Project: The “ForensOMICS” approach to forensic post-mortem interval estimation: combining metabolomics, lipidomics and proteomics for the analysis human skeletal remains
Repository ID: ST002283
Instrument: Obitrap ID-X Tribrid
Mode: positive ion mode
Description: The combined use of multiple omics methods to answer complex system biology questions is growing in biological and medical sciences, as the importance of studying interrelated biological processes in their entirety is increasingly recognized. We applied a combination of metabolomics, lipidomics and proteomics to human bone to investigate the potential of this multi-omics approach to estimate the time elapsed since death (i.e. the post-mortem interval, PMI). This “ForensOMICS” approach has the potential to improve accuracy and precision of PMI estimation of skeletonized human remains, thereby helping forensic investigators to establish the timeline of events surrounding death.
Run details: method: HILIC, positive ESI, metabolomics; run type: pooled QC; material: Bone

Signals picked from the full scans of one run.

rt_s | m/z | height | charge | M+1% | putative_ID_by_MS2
108 | 512.414 | 2.3e6 | 1 | 24 |
108 | 950.723 | 2.1e6 | - | - |
108 | 556.440 | 1.7e6 | - | - |
108 | 328.284 | 7.4e5 | 1 | 28 | C19H38NO3+
108 | 877.801 | 6.8e5 | - | - |
108 | 280.234 | 6.8e5 | - | - |
108 | 591.460 | 6.1e5 | 1 | 40 |
108 | 716.435 | 5.8e5 | 1 | 38 |
108 | 907.699 | 5.6e5 | - | - |
108 | 628.498 | 4.8e5 | - | - |
108 | 310.273 | 4.7e5 | - | - |
108 | 672.524 | 4.7e5 | 1 | 36 |
108 | 300.289 | 3.9e5 | - | - | NAE 16:0, C18H37NO2 [M+H]+
108 | 380.315 | 3.8e5 | 1 | 32 |
109 | 600.466 | 1.2e6 | 1 | 32 |
109 | 760.461 | 5.3e5 | 1 | 44 |
110 | 948.716 | 1.4e7 | - | - |
110 | 832.633 | 8.0e6 | 1 | 52 |
110 | 658.508 | 1.8e6 | - | - |
110 | 906.696 | 1.8e6 | - | - |
110 | 173.461 | 1.7e6 | - | - |
110 | 330.263 | 1.3e6 | 1 | 18 |
110 | 335.219 | 1.0e6 | - | - | C20H31O4+
110 | 804.487 | 6.2e5 | 1 | 42 |
110 | 275.200 | 5.9e5 | - | - | C18H27O2+
110 | 951.726 | 5.7e5 | - | - |
110 | 315.252 | 5.5e5 | - | - |
110 | 298.245 | 5.5e5 | - | - |
110 | 551.420 | 3.8e5 | - | - |
110 | 527.401 | 2.3e7 | 2 | 54 |
110 | 505.388 | 1.6e7 | 2 | 64 |
110 | 483.375 | 7.3e6 | 2 | 63 |
110 | 395.362 | 2.4e6 | 1 | 26 |
110 | 469.861 | 2.3e6 | 2 | 44 |
110 | 342.263 | 1.1e6 | 1 | 22 | C19H36NO4+
110 | 496.875 | 9.1e5 | 1 | 18 |
110 | 474.862 | 6.9e5 | 2 | 54 |
110 | 519.389 | 5.7e5 | - | - |
110 | 460.847 | 4.7e5 | - | - |
110 | 358.240 | 4.1e5 | - | - |
112 | 549.414 | 2.7e7 | 2 | 62 |
112 | 992.742 | 1.6e7 | 1 | 51 |
112 | 920.685 | 1.1e7 | 1 | 53 |
112 | 964.711 | 1.0e7 | 1 | 59 | C48H102NO17+
112 | 876.659 | 1.0e7 | 1 | 49 |
112 | 491.373 | 9.4e6 | 2 | 53 |
112 | 949.720 | 8.2e6 | - | - |
112 | 702.534 | 1.5e6 | - | - |
112 | 746.560 | 1.3e6 | 1 | 29 |
112 | 644.493 | 1.3e6 | 1 | 46 |
112 | 322.200 | 1.0e6 | 1 | 26 | C18H28NO4+
112 | 344.225 | 9.9e5 | 1 | 24 |
112 | 228.195 | 9.4e5 | - | - |
112 | 732.545 | 9.4e5 | - | - |
112 | 892.538 | 8.8e5 | 1 | 76 |
112 | 688.518 | 8.8e5 | 1 | 48 |
112 | 790.586 | 8.3e5 | - | - |
112 | 848.512 | 8.3e5 | 1 | 65 |
112 | 936.564 | 6.5e5 | 1 | 52 |
112 | 336.310 | 6.2e5 | - | - |
112 | 760.576 | 5.4e5 | - | - |
112 | 656.399 | 5.3e5 | 1 | 42 |
112 | 453.415 | 5.3e5 | - | - |
112 | 317.268 | 5.0e5 | - | - | C18H37O4+
112 | 776.571 | 4.7e5 | - | - |
112 | 980.592 | 4.4e5 | 1 | 86 |
112 | 562.914 | 3.9e5 | 2 | 84 |
112 | 612.373 | 3.9e5 | - | - |
112 | 324.252 | 3.8e5 | - | - |
112 | 571.427 | 2.8e7 | 2 | 68 |
112 | 513.386 | 1.1e7 | 2 | 62 |
112 | 469.360 | 3.9e6 | - | - |
112 | 594.945 | 2.3e6 | - | - |
112 | 299.257 | 1.3e6 | 1 | 28 | C18H35O3+
112 | 518.888 | 7.6e5 | - | - |
112 | 482.860 | 6.9e5 | - | - |
112 | 291.195 | 5.7e5 | 1 | 24 |
112 | 301.215 | 5.1e5 | - | - |
112 | 504.873 | 4.9e5 | - | - |
112 | 281.247 | 4.5e5 | - | - |
113 | 606.940 | 5.1e5 | - | - |
113 | 535.399 | 1.4e7 | 2 | 59 |
113 | 437.373 | 8.9e5 | - | - |
113 | 540.901 | 6.1e5 | 2 | 74 |
113 | 314.231 | 4.6e5 | - | - |
114 | 593.440 | 3.2e7 | 2 | 70 |
114 | 584.927 | 7.6e5 | 2 | 61 |
114 | 263.236 | 4.7e5 | - | - |
114 | 595.446 | 8.1e5 | - | - |
114 | 536.903 | 8.0e5 | - | - |
114 | 330.209 | 6.5e5 | - | - |
114 | 240.195 | 5.9e5 | - | - |
114 | 744.451 | 5.8e5 | - | - |
114 | 499.370 | 4.6e5 | - | - |
114 | 548.899 | 4.4e5 | - | - |
114 | 526.885 | 4.1e5 | - | - |
115 | 536.402 | 3.1e6 | - | - |
115 | 543.339 | 4.4e5 | 2 | 72 |
116 | 637.466 | 4.9e7 | 2 | 70 |
116 | 615.453 | 4.6e7 | 2 | 62 |
116 | 659.479 | 3.9e7 | 2 | 73 |
116 | 579.425 | 2.1e7 | 2 | 74 |
116 | 601.438 | 2.0e7 | 2 | 74 |
116 | 557.411 | 1.9e7 | 2 | 60 |
116 | 313.236 | 2.9e6 | 1 | 32 | C18H33O4+
116 | 258.206 | 2.2e6 | 1 | 12 | C14H28NO3+
116 | 700.425 | 6.4e5 | - | - |
116 | 565.409 | 6.0e5 | - | - |
116 | 788.477 | 5.5e5 | - | - |
116 | 521.326 | 4.7e5 | 2 | 101 |
116 | 324.216 | 4.1e5 | - | - |
116 | 207.158 | 3.8e5 | - | - |
116 | 628.953 | 4.7e5 | - | - |
117 | 524.373 | 8.9e5 | - | - |
117 | 661.485 | 8.2e5 | - | - |
117 | 650.966 | 7.2e5 | - | - |
117 | 660.984 | 3.1e6 | - | - |
118 | 694.992 | 5.5e5 | - | - |
118 | 672.980 | 5.5e5 | 2 | 78 |
119 | 681.492 | 4.1e7 | 2 | 78 |
119 | 623.451 | 2.1e7 | 2 | 64 |
119 | 173.460 | 3.3e6 | - | - |
119 | 244.190 | 9.8e5 | 1 | 14 | C13H26NO3+
119 | 554.392 | 7.6e5 | - | - |
119 | 609.378 | 5.5e5 | 2 | 47 |
119 | 309.226 | 4.3e5 | - | - |
119 | 725.519 | 6.5e7 | 2 | 82 |
119 | 703.506 | 5.9e7 | 2 | 74 |
119 | 747.532 | 4.7e7 | 2 | 85 |
119 | 667.477 | 3.8e7 | 2 | 73 |
119 | 689.490 | 3.3e7 | 2 | 72 |
119 | 645.464 | 3.2e7 | 2 | 70 |
119 | 857.597 | 2.0e6 | - | - |
119 | 799.555 | 1.7e6 | 1 | 53 |
119 | 592.417 | 1.3e6 | - | - |
119 | 879.610 | 1.3e6 | 2 | 107 |
119 | 822.070 | 1.3e6 | 2 | 81 |
119 | 843.581 | 1.0e6 | 2 | 70 |
119 | 251.184 | 1.0e6 | - | - |
119 | 308.221 | 1.0e6 | - | - | C18H30NO3+
119 | 568.398 | 1.0e6 | 3 | 70 |
119 | 901.622 | 8.8e5 | 2 | 104 |
119 | 609.435 | 8.3e5 | 2 | 52 |
119 | 621.769 | 7.9e5 | 3 | 118 |
119 | 865.593 | 7.0e5 | 2 | 87 |
119 | 924.138 | 6.9e5 | - | - |
119 | 631.448 | 6.5e5 | 2 | 68 |
119 | 309.205 | 6.4e5 | - | - | C18H29O4+
119 | 583.074 | 6.2e5 | - | - |
119 | 945.650 | 6.1e5 | - | - |
119 | 920.555 | 5.1e5 | - | - |
119 | 651.454 | 5.0e5 | - | - |
119 | 622.772 | 5.0e5 | - | - |
119 | 587.422 | 4.9e5 | 2 | 58 |
119 | 876.528 | 4.8e5 | - | - |
119 | 887.609 | 4.6e5 | - | - |
119 | 832.503 | 4.4e5 | - | - |
119 | 717.518 | 4.2e5 | - | - |
120 | 491.308 | 5.5e5 | 2 | 51 |
120 | 636.444 | 5.4e5 | 2 | 78 |
122 | 519.041 | 2.3e6 | 3 | 68 |
122 | 230.174 | 3.9e5 | - | - | C12H24NO3+
122 | 769.544 | 3.0e7 | 2 | 84 |
122 | 791.557 | 2.7e7 | 2 | 90 |
122 | 733.516 | 2.3e7 | 2 | 80 |
122 | 711.503 | 2.0e7 | 2 | 77 |
122 | 326.377 | 1.3e6 | 1 | 34 |
122 | 528.040 | 4.3e5 | 3 | 97 |
122 | 535.333 | 4.2e5 | - | - |
123 | 533.716 | 1.0e7 | 3 | 82 |
123 | 353.229 | 2.6e6 | - | - |
123 | 757.535 | 7.0e5 | - | - |
123 | 697.487 | 5.1e5 | 2 | 78 |
123 | 130.159 | 4.6e5 | - | - |
123 | 653.461 | 4.4e5 | - | - |
123 | 226.179 | 1.4e6 | - | - |
123 | 509.697 | 1.4e6 | 3 | 115 |
123 | 557.389 | 5.2e5 | 3 | 93 |
123 | 363.219 | 3.8e5 | - | - |
124 | 290.210 | 4.1e5 | - | - | C18H28NO2+
124 | 535.835 | 4.1e5 | - | - |
124 | 777.541 | 2.7e7 | 2 | 78 |
124 | 835.583 | 2.5e7 | 2 | 88 |
124 | 813.570 | 2.4e7 | 2 | 91 |
124 | 755.528 | 2.4e7 | 2 | 86 |
124 | 563.067 | 2.0e7 | 3 | 86 |
124 | 857.596 | 1.9e7 | 2 | 84 |
124 | 577.742 | 1.8e7 | 3 | 96 |
124 | 799.554 | 1.8e7 | 2 | 85 |
124 | 548.391 | 1.6e7 | 3 | 82 |
124 | 524.372 | 5.9e6 | 3 | 91 |
124 | 557.346 | 7.8e5 | 2 | 66 |
124 | 579.359 | 6.4e5 | 2 | 99 |
124 | 535.054 | 6.3e5 | - | - |
124 | 741.513 | 5.9e5 | - | - |
124 | 719.500 | 5.2e5 | 2 | 115 |
124 | 675.474 | 5.2e5 | - | - |
124 | 542.716 | 4.9e5 | 3 | 136 |
125 | 539.048 | 9.9e6 | 3 | 90 |
126 | 173.462 | 1.2e6 | - | - |
126 | 306.205 | 1.1e6 | - | - | C18H28NO3+
126 | 572.067 | 6.9e5 | - | - |
126 | 592.417 | 1.2e7 | 3 | 96 |
126 | 879.609 | 8.6e6 | 2 | 95 |
126 | 553.723 | 8.4e6 | 3 | 90 |
126 | 310.237 | 5.1e5 | - | - |
127 | 297.241 | 1.3e7 | 1 | 18 | C18H33O3+
127 | 607.093 | 9.9e6 | 3 | 103 |
127 | 568.398 | 8.2e6 | 3 | 86 |
127 | 821.568 | 7.9e6 | 2 | 88 |
127 | 901.622 | 7.0e6 | 2 | 94 |
127 | 333.262 | 6.6e6 | 1 | 22 | C18H37O5+
127 | 843.580 | 6.3e6 | 2 | 99 |
127 | 315.252 | 5.8e6 | 1 | 21 | C18H35O4+
127 | 355.245 | 5.4e6 | 1 | 22 |
127 | 687.499 | 6.9e5 | - | - | C36H72NaO10+
127 | 616.091 | 6.5e5 | 3 | 63 |
127 | 126.054 | 5.7e5 | - | - | C6H8NO2+
127 | 331.247 | 5.4e5 | 1 | 27 |
127 | 562.724 | 4.9e5 | - | - |
127 | 601.372 | 4.8e5 | - | - |
127 | 665.518 | 4.2e5 | - | - |
127 | 621.768 | 8.6e6 | 3 | 111 |
127 | 583.074 | 8.2e6 | 3 | 85 |
127 | 636.444 | 6.8e6 | 3 | 107 |
127 | 597.749 | 6.5e6 | 3 | 89 |
127 | 923.636 | 6.3e6 | 2 | 94 |
127 | 279.231 | 6.3e6 | 1 | 18 | C18H31O2+
127 | 865.594 | 5.4e6 | 2 | 105 |
127 | 340.284 | 1.3e6 | 1 | 25 |
127 | 637.781 | 6.0e5 | - | - |
127 | 577.398 | 4.8e5 | - | - |
127 | 358.294 | 4.0e5 | - | - | C20H40NO4+
127 | 785.539 | 3.8e5 | - | - |
128 | 212.164 | 4.1e5 | - | - |
128 | 600.430 | 3.9e5 | - | - |
129 | 651.119 | 5.7e6 | 3 | 100 |
129 | 665.795 | 5.4e6 | 3 | 99 |
129 | 887.607 | 5.1e6 | 2 | 92 |
129 | 945.649 | 4.9e6 | 2 | 103 |
129 | 627.100 | 4.6e6 | 3 | 102 |
129 | 909.620 | 4.5e6 | 2 | 107 |
129 | 967.662 | 4.5e6 | 2 | 104 |
129 | 612.425 | 4.3e6 | 3 | 101 |
129 | 931.633 | 4.2e6 | 2 | 101 |
129 | 989.675 | 3.7e6 | 2 | 111 |
129 | 637.447 | 1.6e6 | - | - |
129 | 311.221 | 1.1e6 | - | - | C18H31O4+
129 | 222.148 | 1.1e6 | - | - | C13H20NO2+
129 | 319.226 | 6.3e5 | - | - | C20H31O3+
129 | 301.215 | 4.1e5 | - | - |
129 | 348.274 | 7.9e6 | 1 | 20 |
129 | 295.226 | 3.7e6 | 1 | 20 | C18H31O3+
129 | 680.470 | 3.4e6 | 3 | 114 |
129 | 641.775 | 3.1e6 | 3 | 95 |
129 | 292.226 | 2.6e6 | 1 | 21 | C18H30NO2+
129 | 308.221 | 2.5e6 | 1 | 20 | C18H30NO3+
129 | 953.647 | 2.3e6 | 2 | 110 |
129 | 656.451 | 1.7e6 | 3 | 97 |
129 | 695.145 | 1.5e6 | 3 | 102 |
129 | 277.215 | 1.4e6 | 1 | 22 | C18H29O2+
129 | 293.210 | 1.2e6 | 1 | 21 |
129 | 155.106 | 1.1e6 | - | - | C9H15O2+
129 | 975.660 | 1.0e6 | 2 | 90 |
129 | 173.117 | 9.0e5 | - | - |
129 | 195.137 | 8.1e5 | - | - | C12H19O2+
129 | 351.214 | 7.8e5 | 1 | 20 |
129 | 335.221 | 7.4e5 | 1 | 19 |
129 | 213.148 | 7.2e5 | - | - |
129 | 683.468 | 7.1e5 | 1 | 40 |
129 | 326.232 | 6.9e5 | - | - |
129 | 330.263 | 5.4e5 | - | - |
129 | 275.200 | 4.8e5 | - | - |
129 | 337.236 | 4.2e5 | - | - |
129 | 372.274 | 4.0e5 | - | - |
129 | 661.487 | 3.9e5 | - | - |
129 | 327.215 | 3.8e5 | - | - |
130 | 353.229 | 3.7e6 | 1 | 18 |
130 | 393.224 | 6.8e5 | 1 | 18 |
130 | 309.205 | 6.2e5 | - | - |
130 | 346.258 | 4.4e5 | - | - |
130 | 272.185 | 3.9e5 | - | - |
132 | 326.377 | 1.0e7 | 1 | 23 | C22H48N [M]+
132 | 332.330 | 1.8e6 | 1 | 23 |
132 | 130.158 | 8.8e5 | - | - |
132 | 367.209 | 7.8e5 | 1 | 15 |
132 | 671.795 | 6.3e5 | - | - |
132 | 696.148 | 5.7e5 | - | - |
132 | 209.137 | 4.7e5 | - | - |
132 | 184.132 | 4.0e5 | - | - |
133 | 709.820 | 8.4e5 | 3 | 108 |
133 | 671.126 | 8.4e5 | 3 | 99 |
133 | 298.346 | 6.9e5 | 1 | 23 | C20H44N+
133 | 997.672 | 4.4e5 | 2 | 88 |
133 | 324.216 | 4.5e6 | 1 | 18 | C18H30NO4+
133 | 304.299 | 4.4e6 | 1 | 24 |
134 | 242.283 | 7.7e5 | 1 | 17 | C16H36N+
135 | 266.135 | 8.9e5 | 1 | 13 |
135 | 685.801 | 6.8e5 | 3 | 100 |
135 | 724.496 | 5.4e5 | 3 | 96 |
135 | 700.811 | 5.0e5 | 1 | 11 |
135 | 244.153 | 4.4e5 | 1 | 16 | C12H22NO4+
136 | 256.299 | 6.8e5 | 1 | 21 | C17H38N+
137 | 114.091 | 9.2e5 | - | - | C6H12NO+
137 | 700.477 | 4.3e5 | 1 | 38 |
137 | 739.506 | 4.1e5 | - | - |
137 | 134.063 | 4.0e5 | - | - | C5H12NOS+
138 | 258.278 | 5.6e5 | 1 | 16 |
139 | 114.091 | 1.7e6 | 1 | 8 | C6H12NO+
139 | 290.247 | 8.9e5 | 1 | 23 | C19H32NO+
139 | 586.445 | 5.1e5 | 1 | 32 |
139 | 396.347 | 4.9e5 | 1 | 27 |
142 | 230.247 | 2.7e6 | 1 | 15 |
142 | 200.237 | 2.6e6 | 1 | 13 |
142 | 170.117 | 1.0e6 | 1 | 9 | C9H16NO2+
142 | 226.143 | 8.4e5 | 1 | 12 | C12H20NO3+
142 | 604.455 | 6.7e5 | 1 | 33 | C36H62NO6+
142 | 210.109 | 4.7e5 | - | - |
142 | 214.252 | 3.9e5 | - | - |
143 | 549.414 | 7.1e5 | - | - |
143 | 602.440 | 3.9e5 | 1 | 32 |
145 | 296.169 | 4.5e5 | - | - |
146 | 126.054 | 6.6e5 | 1 | 7 | C6H8NO2+
146 | 324.216 | 1.0e6 | 1 | 18 | C18H30NO4+
147 | 308.221 | 1.6e7 | 1 | 19 | C18H30NO3+
149 | 637.466 | 1.1e6 | - | - |
149 | 593.440 | 9.0e5 | - | - |
149 | 682.495 | 3.9e5 | - | - |
155 | 293.210 | 6.6e5 | 1 | 20 |
155 | 311.221 | 4.5e5 | 1 | 19 |
156 | 385.379 | 5.8e5 | 1 | 27 |
156 | 335.170 | 5.2e5 | - | - |
156 | 334.237 | 4.8e5 | - | - | C20H32NO3+
156 | 286.139 | 4.3e5 | - | - | C12H20N3O5+
157 | 274.164 | 1.2e6 | 1 | 18 | C13H24NO5+
157 | 437.235 | 8.7e5 | 1 | 21 |
157 | 604.455 | 7.5e5 | 1 | 39 | C36H62NO6+
157 | 481.261 | 5.3e5 | - | - |
157 | 239.148 | 1.3e7 | 1 | 12 |
157 | 388.254 | 1.1e7 | 1 | 18 |
157 | 432.279 | 9.7e6 | 1 | 21 |
157 | 344.227 | 8.7e6 | 1 | 16 |
157 | 476.305 | 8.5e6 | 1 | 23 |
157 | 283.174 | 7.2e6 | 1 | 12 |
157 | 520.331 | 6.6e6 | 1 | 24 |
157 | 564.357 | 4.8e6 | 1 | 28 |
157 | 300.201 | 3.9e6 | 1 | 11 |
157 | 327.200 | 3.7e6 | 1 | 16 |
157 | 608.383 | 3.5e6 | 1 | 28 |
157 | 217.104 | 2.9e6 | 1 | 6 |
157 | 652.410 | 2.1e6 | 1 | 30 |
157 | 133.085 | 2.0e6 | 1 | 5 |
157 | 371.227 | 1.5e6 | 1 | 17 |
157 | 160.169 | 1.3e6 | - | - | C9H22NO+
157 | 296.146 | 1.2e6 | - | - |
157 | 305.156 | 1.1e6 | - | - |
157 | 261.130 | 1.1e6 | 1 | 14 |
157 | 177.112 | 1.0e6 | - | - |
157 | 349.183 | 9.8e5 | 1 | 17 |
157 | 393.209 | 9.7e5 | 1 | 20 |
157 | 530.183 | 8.8e5 | - | - |
157 | 256.175 | 6.0e5 | - | - |
157 | 415.254 | 5.9e5 | 1 | 20 |
157 | 284.206 | 5.1e5 | - | - |
157 | 340.284 | 4.7e5 | - | - |
157 | 532.180 | 4.6e5 | - | - |
157 | 594.144 | 4.6e5 | - | - |
157 | 292.226 | 4.5e5 | - | - | C18H30NO2+
157 | 329.315 | 4.4e5 | - | - |
158 | 308.221 | 1.9e7 | 1 | 19 | C18H30NO3+
158 | 195.122 | 1.8e7 | 1 | 10 |
158 | 468.367 | 1.5e6 | 1 | 27 |
158 | 696.436 | 1.2e6 | 1 | 39 |
158 | 240.180 | 6.3e5 | - | - |
159 | 300.289 | 1.2e7 | 1 | 22 | C18H38NO2+
159 | 740.462 | 6.3e5 | - | - |
159 | 173.459 | 6.2e5 | - | - |
159 | 173.463 | 6.0e5 | - | - |
159 | 392.748 | 4.5e5 | 2 | 27 |
159 | 835.372 | 3.9e5 | - | - |
159 | 401.261 | 7.2e5 | 2 | 42 |
159 | 126.054 | 6.4e5 | - | - | C6H8NO2+
159 | 784.487 | 4.7e5 | 1 | 59 |
160 | 130.159 | 5.8e6 | 1 | 9 |
160 | 423.274 | 8.3e5 | 2 | 48 |
160 | 437.300 | 4.6e5 | - | - |
160 | 298.273 | 4.1e5 | - | - | C18H36NO2+
161 | 445.287 | 1.0e6 | 2 | 38 |
161 | 467.300 | 1.0e6 | 2 | 49 |
162 | 188.200 | 3.9e6 | 1 | 11 | C11H26NO+
162 | 489.313 | 1.1e6 | 2 | 49 |
162 | 264.131 | 4.3e5 | 1 | 16 |
162 | 197.128 | 3.9e5 | - | - |
162 | 151.096 | 2.2e6 | 1 | 5 |
162 | 173.078 | 2.0e6 | 1 | 7 |
163 | 312.252 | 1.4e6 | 1 | 22 | C18H34NO3+
163 | 555.352 | 1.3e6 | 2 | 51 |
163 | 533.339 | 1.2e6 | 2 | 53 |
163 | 272.258 | 9.9e5 | 1 | 14 | C16H34NO2+
163 | 511.326 | 9.7e5 | 2 | 51 |
